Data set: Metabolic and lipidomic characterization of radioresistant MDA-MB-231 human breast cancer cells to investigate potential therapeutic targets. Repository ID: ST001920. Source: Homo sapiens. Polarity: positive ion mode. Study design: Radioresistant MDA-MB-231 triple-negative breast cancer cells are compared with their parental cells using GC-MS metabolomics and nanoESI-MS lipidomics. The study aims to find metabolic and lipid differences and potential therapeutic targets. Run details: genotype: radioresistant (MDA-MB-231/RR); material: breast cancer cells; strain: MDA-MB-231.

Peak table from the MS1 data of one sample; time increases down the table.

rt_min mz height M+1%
0.24 813.1 1.8e4 -
0.24 821.2 3.4e4 -
0.24 745.4 1.9e4 -
0.24 792.8 1.8e4 -
0.24 842.9 1.8e4 -
0.24 623.4 1.8e4 -
0.24 793.0 1.7e4 -
0.24 1007.3 1.7e4 -
0.24 504.6 3.0e4 48
0.24 986.3 2.7e4 -
0.24 767.6 2.7e4 -
0.24 1010.0 2.6e4 -
0.24 615.4 2.3e4 -
0.24 983.2 2.2e4 -
0.24 565.2 1.9e4 -
0.24 523.2 1.9e4 -
0.24 639.5 1.8e4 -
0.24 730.5 1.8e4 -
0.24 826.1 1.7e4 -
0.24 831.2 2.2e4 -
0.24 641.7 1.8e4 -
0.24 1040.6 1.7e4 -
0.24 840.1 1.6e4 -
0.25 720.1 3.4e4 -
0.25 824.4 2.9e4 -
0.25 641.1 2.5e4 -
0.25 563.8 2.2e4 -
0.25 1034.7 2.2e4 -
0.25 828.2 1.9e4 -
0.25 1026.3 1.7e4 -
0.25 983.5 1.7e4 -
0.25 784.6 3.5e4 -
0.25 896.0 3.5e4 -
0.25 762.2 3.3e4 -
0.25 1036.8 3.1e4 -
0.25 782.6 3.1e4 -
0.25 1036.6 3.0e4 -
0.25 805.9 2.4e4 -
0.25 744.4 2.2e4 -
0.25 748.4 2.0e4 -
